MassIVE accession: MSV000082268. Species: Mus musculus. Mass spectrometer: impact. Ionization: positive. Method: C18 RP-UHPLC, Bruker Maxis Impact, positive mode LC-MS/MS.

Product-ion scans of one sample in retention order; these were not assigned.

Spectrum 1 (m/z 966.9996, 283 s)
strong (>30%): 638.3356 584.3119 583.3098 475.2104 455.2535 342.1722 326.1638 296.1893 235.1382 227.0969
medium (5-30%): 908.4652 888.4495 249.1206 217.1278

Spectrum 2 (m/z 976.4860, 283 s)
strong (>30%): 710.0155 709.6827 475.2108 340.1537 263.1323 245.1231 235.1381 217.1281 136.0718
medium (5-30%): 757.3819 756.8849 710.3487 700.3417 453.2334

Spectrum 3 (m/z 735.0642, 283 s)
strong (>30%): 584.3155 583.3110 475.2089 455.2535 342.1742 326.1620 296.1898 249.1198 227.0966 199.1027 197.1233 150.0537
medium (5-30%): 638.3357 472.2819

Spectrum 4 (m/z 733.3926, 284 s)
strong (>30%): 583.3079 475.2111 455.2550 342.1724 326.1617 227.0956 199.1037 150.0554
medium (5-30%): 638.3328 584.3139 296.1903 249.1195 245.1217 211.1396

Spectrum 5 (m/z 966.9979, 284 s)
strong (>30%): 638.3356 584.3127 583.3095 475.2104 455.2537 342.1728 326.1636 235.1374 227.0970
medium (5-30%): 296.1898 249.1198 217.1275 199.1023 197.1237

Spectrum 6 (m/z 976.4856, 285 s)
strong (>30%): 710.0186 709.6823 475.2098 340.1528 263.1328 245.1219 235.1380 217.1281 136.0715
medium (5-30%): 757.3817 756.8818 700.3450 453.2348 360.1825

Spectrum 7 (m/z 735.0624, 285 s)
strong (>30%): 583.3073 455.2522 326.1643 227.0975 199.1016 150.0556
medium (5-30%): 584.3089 342.1730 249.1221 245.1230 211.1401 187.1395 183.1444 169.1273

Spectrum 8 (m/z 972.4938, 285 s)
strong (>30%): 700.3430 583.3096 475.2095 340.1518 263.1324 245.1224 235.1379 227.0960 217.1282 136.0719
medium (5-30%): 710.3519 638.3326 453.2347 326.1638

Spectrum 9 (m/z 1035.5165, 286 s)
strong (>30%): 641.3539 640.3506 410.1935 392.1830 323.1632
medium (5-30%): 922.4382 673.3215 543.2994 526.2579 491.2488 395.2195 296.1503 295.1331 120.0773

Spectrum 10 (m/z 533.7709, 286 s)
strong (>30%): 227.0976 217.1279 180.0971 120.0771
medium (5-30%): 471.2084 465.2394 326.1609 316.1579 247.1364 245.1224 228.1014 219.1438 199.1028 169.0927

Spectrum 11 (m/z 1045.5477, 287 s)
strong (>30%): 633.4011 632.8969 632.3950 431.2687 373.2653 355.2539
medium (5-30%): 837.5392 641.8995 634.3981 633.9017 552.7476 374.2682 368.8299 356.2583

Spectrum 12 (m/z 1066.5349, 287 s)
strong (>30%): 1066.5354 750.3722 749.3685 505.2535 326.1635 227.0970
medium (5-30%): 887.4440 820.4033 570.2783 562.2889 506.2571 471.2122 279.1634 245.1227

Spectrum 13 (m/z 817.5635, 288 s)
strong (>30%): 373.2654 355.2552
medium (5-30%): 374.2686 356.2585 337.2449
weak (<5%): 357.2610 159.1125

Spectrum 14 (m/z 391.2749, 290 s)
strong (>30%): 355.2552 337.2454 159.1129 147.1126
medium (5-30%): 356.2585 213.1610 199.1434 195.1328 173.1281 161.1291 145.0977 135.1140 133.0979 121.0972

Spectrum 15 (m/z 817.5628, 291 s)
strong (>30%): 373.2653 355.2550
medium (5-30%): 391.2751 374.2686 356.2584 337.2446
weak (<5%): 357.2619 338.2480 159.1124

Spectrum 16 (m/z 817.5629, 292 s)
strong (>30%): 373.2650 355.2552
medium (5-30%): 389.2598 374.2683 371.2493 356.2581 354.2429 353.2402 337.2445
weak (<5%): 391.2739 338.2489 335.2302 271.1640 159.1127

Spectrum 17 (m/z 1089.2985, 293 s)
strong (>30%): 641.3536 640.3510 392.1834 323.1645
medium (5-30%): 673.3187 543.3004 526.2570 509.2595 491.2491 410.1942 395.2188 215.1331 187.1394 120.0771

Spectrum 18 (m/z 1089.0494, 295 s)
strong (>30%): 641.3525 640.3508 410.1935 392.1834 323.1635
medium (5-30%): 673.3177 543.2996 526.2565 491.2485 395.2195 296.1559 215.1331 187.1392 120.0771

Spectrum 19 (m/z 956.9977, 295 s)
strong (>30%): 933.5176 638.3357 583.3109 475.2105 455.2538 453.2348 340.1537 326.1643 227.0967
medium (5-30%): 584.3120 342.1727 249.1208 245.1224 226.1129

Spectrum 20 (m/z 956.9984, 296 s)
strong (>30%): 638.3359 584.3132 583.3105 475.2112 455.2536 453.2349 340.1533 326.1638 227.0972
medium (5-30%): 933.5200 365.2090 342.1724 245.1217 226.1121

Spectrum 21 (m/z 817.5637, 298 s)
strong (>30%): 373.2650 355.2549
medium (5-30%): 392.2787 391.2751 374.2685 356.2581 337.2448 159.1125
weak (<5%): 357.2615 338.2484

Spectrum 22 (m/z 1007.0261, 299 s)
strong (>30%): 908.4649 638.3337 584.3121 583.3105 475.2101 455.2521 453.2347 340.1539 326.1653 300.1841 249.1199 227.0968 201.1182
medium (5-30%): 342.1732

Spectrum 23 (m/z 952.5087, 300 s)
strong (>30%): 638.3351 584.3130 583.3080 458.2594 457.2552 455.2575 453.2358 340.1534 326.1630 245.1217 227.0969 226.1124 187.1384 120.0780

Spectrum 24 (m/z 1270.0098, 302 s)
strong (>30%): 1039.5570 583.3090 457.2548 326.1629
medium (5-30%): 1040.5613 1033.5864 1032.5859 638.3348 585.3136 584.3136 458.2593 455.2534 340.1522 227.0970

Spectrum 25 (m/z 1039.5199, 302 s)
strong (>30%): 922.4396 656.3570 655.3526 654.3648 506.2467 491.2474 425.1944 410.1937 407.1824 395.2206 392.1840 338.1622 323.1618 120.0773

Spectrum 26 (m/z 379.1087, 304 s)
strong (>30%): 165.0139
medium (5-30%): 285.0682 273.0682 183.0237 166.0177 153.0150 147.0396
weak (<5%): 259.0529 141.0132 107.0473

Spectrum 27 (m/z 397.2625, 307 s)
strong (>30%): 397.2636
medium (5-30%): 357.2732 325.2437 253.1890 189.1585 161.1272 159.1128 149.1266 135.1127 133.0982 109.0964
weak (<5%): 254.1956 215.1731 147.1120

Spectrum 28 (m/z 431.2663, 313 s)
strong (>30%): 431.2665
medium (5-30%): 429.2213 411.2116 356.2585 355.2544
weak (<5%): 412.2156 393.2006 373.2670 357.2608 227.1729 213.1580 199.1409 159.1129 145.0962

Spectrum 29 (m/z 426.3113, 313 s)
strong (>30%): 355.2550
medium (5-30%): 411.2108 373.2645 356.2588 337.2444 245.1473 213.1583
weak (<5%): 273.1791 227.1739 199.1427 161.1277 159.1122 147.1132 145.0964

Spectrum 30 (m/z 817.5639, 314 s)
strong (>30%): 373.2654 355.2552
medium (5-30%): 374.2687 356.2586
weak (<5%): 357.2613 337.2443

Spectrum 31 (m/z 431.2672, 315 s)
strong (>30%): 431.2668
medium (5-30%): 429.2213 411.2129 355.2566
weak (<5%): 412.2141 356.2563 254.1965 247.1647 227.1710 213.1586 199.1450 159.1111 119.0805 105.0684

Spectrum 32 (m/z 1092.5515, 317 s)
strong (>30%): 656.3565 655.3523 654.3658 491.2477 425.1935 407.1830 395.2202 392.1823 338.1634 323.1649 187.1388 120.0778
medium (5-30%): 640.3521 506.2480

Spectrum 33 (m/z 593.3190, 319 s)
strong (>30%): 303.1637 180.0975
medium (5-30%): 468.2373 344.1639 343.1566 304.1673 181.1002
weak (<5%): 469.2463 345.1693 124.0715

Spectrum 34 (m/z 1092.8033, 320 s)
strong (>30%): 656.3555 655.3527 654.3694 506.2500 425.1939 410.1951 407.1826 392.1837 187.1399 120.0778
medium (5-30%): 640.3524 526.2570 338.1651 323.1625

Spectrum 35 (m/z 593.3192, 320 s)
strong (>30%): 303.1639 180.0973
medium (5-30%): 470.2532 343.1569 304.1666 181.1012
weak (<5%): 468.2374 344.1636 305.1783 124.0727

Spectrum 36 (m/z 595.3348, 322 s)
strong (>30%): 303.1632 180.0976
medium (5-30%): 470.2531 343.1581 304.1659 181.1003
weak (<5%): 468.2385 345.1707 344.1645 124.0721

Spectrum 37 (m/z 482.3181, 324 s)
strong (>30%): 428.2893 337.2449 319.2349 149.0920
medium (5-30%): 429.2936 338.2475 227.1737 227.1376 213.1594 209.1252 199.1434 189.1231 174.0910 75.0242

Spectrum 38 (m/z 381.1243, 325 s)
strong (>30%): 181.0450 163.0342 107.0463
medium (5-30%): 287.0832 269.0748 193.0461 183.0262 182.0479 169.0457 165.0145 139.0356
weak (<5%): 273.0686 164.0367 153.0158

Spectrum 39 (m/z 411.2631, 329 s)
strong (>30%): 411.2630
medium (5-30%): 409.2496
weak (<5%): 171.1099 151.0724 95.0831

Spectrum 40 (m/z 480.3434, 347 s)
strong (>30%): 189.1224 149.0922
medium (5-30%): 480.3415 477.2367 463.3352 462.3359 444.3247 427.3482 426.3139 342.2938 324.2808 206.0977 175.1058 150.0955

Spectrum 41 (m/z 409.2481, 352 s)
strong (>30%): 409.2464 193.0450
medium (5-30%): 313.0996 313.0606 194.0513
weak (<5%): 149.0922

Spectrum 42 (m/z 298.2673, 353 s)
strong (>30%): 280.2586 250.2474
medium (5-30%): 281.2599 262.2479 251.2489 135.1142 107.0829 105.0671 95.0829 94.0633 93.0675 91.0511 82.0635 81.0679

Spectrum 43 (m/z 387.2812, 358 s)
strong (>30%): 369.2713 213.1588 199.1434 159.1124
medium (5-30%): 370.2756 337.2452 254.1966 239.1740 227.1740 227.1377 209.1279 185.1284 147.1128 145.0972

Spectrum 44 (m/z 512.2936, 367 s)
strong (>30%): 151.0721
medium (5-30%): 205.1136 191.1019 189.1228 175.1064 152.0744 130.0825 126.0189
weak (<5%): 452.2651 362.2278 165.0873 161.0936 123.0761 109.0970

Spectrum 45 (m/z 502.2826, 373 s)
strong (>30%): 500.3342 499.3294 485.3577 361.2677 133.0963
medium (5-30%): 486.3477 362.2693 355.2076 261.1422 203.1753 157.0967 135.1152 119.0829 107.0834

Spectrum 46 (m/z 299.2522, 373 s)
strong (>30%): 282.2734 264.2629 252.2630
medium (5-30%): 283.2769 265.2668 253.2657 109.0997 95.0820 93.0676 82.0617 81.0692 79.0522
weak (<5%): 110.0963 83.0840

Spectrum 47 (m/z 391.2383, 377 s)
strong (>30%): 391.2375
medium (5-30%): 371.2841 337.2001 245.2243 147.1128 109.0982
weak (<5%): 355.2040 263.2309 203.1751 175.1439 161.1226 133.0980 119.0818 95.0824

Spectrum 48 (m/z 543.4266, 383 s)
strong (>30%): 272.2165 90.0527
medium (5-30%): 273.2198 183.1708
weak (<5%): 109.0979

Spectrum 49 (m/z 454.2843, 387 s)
strong (>30%): 313.2683
medium (5-30%): 314.2721 282.2751
weak (<5%): 315.2770 283.2743 239.2310 155.0052

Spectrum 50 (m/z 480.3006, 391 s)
strong (>30%): 339.2830
medium (5-30%): 340.2871 149.0932 109.0991
weak (<5%): 353.1889 335.1811 308.2870 189.1217 151.0708 149.1277 135.1159 111.1135

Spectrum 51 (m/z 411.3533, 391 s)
strong (>30%): 189.1237 175.1064 149.0920
medium (5-30%): 411.3564 204.1392 203.1393 201.1264 190.1264 188.1151 174.1010 163.1089 150.0967 123.1134 121.0991

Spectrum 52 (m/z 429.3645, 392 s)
strong (>30%): 189.1247 149.0930
medium (5-30%): 427.2760 393.2517 280.2598 175.1082 151.0733 150.0947 145.0582 121.0983 106.0488
weak (<5%): 353.1970 116.0271 97.1003

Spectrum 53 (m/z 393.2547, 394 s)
strong (>30%): 393.2533
medium (5-30%): 391.2374
weak (<5%): 353.1909

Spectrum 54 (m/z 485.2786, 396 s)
strong (>30%): 313.2683
medium (5-30%): 485.2783 483.3319 437.1779 419.1701 314.2714 155.0058 98.9818
weak (<5%): 315.2751 173.0182 95.0843

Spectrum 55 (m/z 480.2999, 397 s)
strong (>30%): 339.2840
medium (5-30%): 340.2875 308.2892
weak (<5%): 309.2902 265.2487 155.0090 109.0977

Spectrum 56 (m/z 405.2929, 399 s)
strong (>30%): 355.2574 337.2466 310.2543 309.2521 199.1432 145.0978
medium (5-30%): 369.2718 215.1758 213.1583 201.1600 159.1148 149.1279 147.1147 109.0990

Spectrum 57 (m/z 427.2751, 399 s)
strong (>30%): 427.2748 149.0927
medium (5-30%): 322.3095 203.1391 189.1237 175.1091 150.0959
weak (<5%): 329.1967 135.1114 95.0826

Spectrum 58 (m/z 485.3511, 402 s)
strong (>30%): 485.3501
weak (<5%): 149.0935

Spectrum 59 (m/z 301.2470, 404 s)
strong (>30%): 283.2372 173.1289 161.1296 149.1302 147.1142 135.1139 133.0970 121.0993 119.0830 109.0990
medium (5-30%): 301.2481 189.1593 145.0988 107.0826

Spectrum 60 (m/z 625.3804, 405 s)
strong (>30%): 622.0176
medium (5-30%): 625.3811 623.0211 539.9954 477.9804 165.0879
weak (<5%): 558.0057 393.9642

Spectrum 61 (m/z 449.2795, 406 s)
strong (>30%): 449.2804
medium (5-30%): 401.1576 189.1245 149.0916 147.1134 145.0974 144.1003 137.0580 135.1167 105.0673 95.0815 85.0275 81.0679
weak (<5%): 121.1003

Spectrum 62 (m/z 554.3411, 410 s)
strong (>30%): 151.0721
medium (5-30%): 429.3291 404.2761 205.1177 191.1028 152.0763 126.0191
weak (<5%): 189.1231 177.0866 175.1080

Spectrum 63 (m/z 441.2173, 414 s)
strong (>30%): 441.2174
medium (5-30%): 149.0941
weak (<5%): 189.1216 165.0874 150.0985

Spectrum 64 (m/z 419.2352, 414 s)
strong (>30%): 197.0770
medium (5-30%): 235.0888 231.0992 219.0957 217.0800 198.0813 195.0981 182.0549 181.0806 173.0933 169.0826 154.0630 151.0704 123.1174

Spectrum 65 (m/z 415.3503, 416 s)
strong (>30%): 135.0772
medium (5-30%): 399.3225 257.2270 191.1041 175.1425 165.0853 151.0726 150.0954 149.1267 149.0934 145.0959 136.0807 95.0821 81.0666

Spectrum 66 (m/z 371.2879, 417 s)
strong (>30%): 371.2870 261.1789 215.1752 201.1590 161.1280 149.1291 147.1140 135.1138 133.0977 121.0981 119.0827 109.0981 107.0832 95.0835

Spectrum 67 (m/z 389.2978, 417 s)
strong (>30%): 371.2878 215.1751 161.1292 149.1296 147.1138 135.1138 133.0979
medium (5-30%): 372.2912 321.2520 261.1802 201.1602 175.1448 121.0978 107.0833

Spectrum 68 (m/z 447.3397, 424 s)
strong (>30%): 151.0719 149.0924
medium (5-30%): 152.0750
weak (<5%): 191.1062 189.1218 150.0923 123.0793

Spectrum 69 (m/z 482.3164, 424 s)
strong (>30%): 341.3007
medium (5-30%): 479.2987 342.3031 310.3054 155.0081 151.0715 149.0914 95.0828
weak (<5%): 482.3182 480.2951 163.0740 152.0770

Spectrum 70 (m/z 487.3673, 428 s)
strong (>30%): 487.3680
medium (5-30%): 336.2345 231.1390 203.1261
weak (<5%): 485.3437 484.3417 387.2335 337.2321 303.1808 251.1054

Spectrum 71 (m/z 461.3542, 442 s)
strong (>30%): 165.0883
medium (5-30%): 205.1183 166.0914 149.0933
weak (<5%): 443.3455 189.1221 149.1261 137.0950

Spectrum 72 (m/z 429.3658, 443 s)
strong (>30%): 165.0884
medium (5-30%): 166.0928
weak (<5%): 205.1171 163.0715 137.0941

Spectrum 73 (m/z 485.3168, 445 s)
strong (>30%): 485.3147 321.2716 187.0332
medium (5-30%): 483.3291 482.3276 322.2741 205.0450 188.0332

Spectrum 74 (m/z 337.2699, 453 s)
strong (>30%): 337.2695 109.0992 95.0837 81.0684
medium (5-30%): 147.1144 133.0984 123.1146 119.0833 107.0835 105.0679 93.0684 91.0527 79.0528 67.0531

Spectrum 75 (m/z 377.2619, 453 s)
strong (>30%): 377.2621 338.2043 337.2014 149.0088 130.9996
medium (5-30%): 355.2085 339.2036 320.1934 319.1928 223.0440 167.0205 112.0266 109.1002 81.0683

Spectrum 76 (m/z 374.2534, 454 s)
strong (>30%): 337.2016 149.0093 130.9989
medium (5-30%): 355.2119 338.2042 319.1907 263.2331 223.0456 167.0199 133.0992 123.1145 112.0258 109.0994 95.0839

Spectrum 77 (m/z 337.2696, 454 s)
strong (>30%): 337.2695 109.0987 95.0838 93.0683 81.0682
medium (5-30%): 133.0983 123.1143 121.0985 119.0831 107.0835 105.0677 91.0527 79.0528 67.0532

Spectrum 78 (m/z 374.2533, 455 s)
strong (>30%): 337.2004 149.0095 130.9989
medium (5-30%): 355.2107 338.2047 319.1897 263.2321 223.0454 206.1229 167.0198 112.0260 109.0996 95.0834 81.0682

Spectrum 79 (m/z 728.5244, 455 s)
strong (>30%): 377.2610 374.2528
medium (5-30%): 378.2641 375.2551 374.7545 337.2004 243.1395 206.1219 197.1158

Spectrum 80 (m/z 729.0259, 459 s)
strong (>30%): 377.2612 374.7546 374.2529
medium (5-30%): 378.2646 375.2559 337.2004 243.1394 206.1214 197.1174

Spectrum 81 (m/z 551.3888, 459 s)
strong (>30%): 374.7547 374.2528 337.2005 206.1213 197.1167
medium (5-30%): 375.2535 355.2115 338.2034 319.1909 263.2327 243.1390 167.0194 149.0094 130.9990

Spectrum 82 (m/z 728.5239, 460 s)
strong (>30%): 377.2611 374.7546 374.2527
medium (5-30%): 378.2648 375.2559 337.2007 206.1216 197.1164
weak (<5%): 243.1392

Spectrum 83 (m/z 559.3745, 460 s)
strong (>30%): 336.1635 335.1606
medium (5-30%): 557.3486 409.1983 353.1717 351.1564 337.2703 334.1627 333.1471 263.2336 245.2245 133.1007 121.0977 109.0983

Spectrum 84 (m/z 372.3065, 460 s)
strong (>30%): 337.2008 149.0088
medium (5-30%): 355.2112 338.2014 337.2646 319.1887 263.2325 206.1204 167.0211 130.9985 121.0981 81.0688
weak (<5%): 147.1124 109.1006

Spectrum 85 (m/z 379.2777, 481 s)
strong (>30%): 379.2769 357.2263 340.2178 339.2153 223.0462 149.0089
medium (5-30%): 358.2293 341.2200 321.2130 167.0205 131.0013 121.0317 112.0256 93.0193

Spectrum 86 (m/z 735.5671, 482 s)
strong (>30%): 379.2779
medium (5-30%): 380.2811 376.7709 376.2696 244.1481
weak (<5%): 377.2721

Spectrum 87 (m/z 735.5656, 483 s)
strong (>30%): 379.2774
medium (5-30%): 380.2805 376.7703 376.2695 244.1478
weak (<5%): 381.2845 377.2705

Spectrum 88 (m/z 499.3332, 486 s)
strong (>30%): 499.3344
medium (5-30%): 140.0656
weak (<5%): 497.3177 481.3161 379.2728 339.2182

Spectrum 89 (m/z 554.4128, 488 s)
strong (>30%): 376.7721 376.2693 339.2177 244.1458
medium (5-30%): 413.2494 395.2403 377.2727 357.2325 340.2227 321.2078 223.0467 207.1297 167.0191 112.0269

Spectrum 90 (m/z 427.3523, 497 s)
strong (>30%): 165.0881
medium (5-30%): 219.1372 205.1183 203.1029 191.1051 177.0892 166.0913 163.1094 149.0936
weak (<5%): 427.3477 231.1368 192.1092 189.1270 137.0956

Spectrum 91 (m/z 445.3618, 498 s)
strong (>30%): 165.0884
medium (5-30%): 427.3553 231.1342 219.1361 217.1176 205.1206 203.1026 191.1040 189.0845 177.0887 175.1076 166.0909 163.1089 149.0971
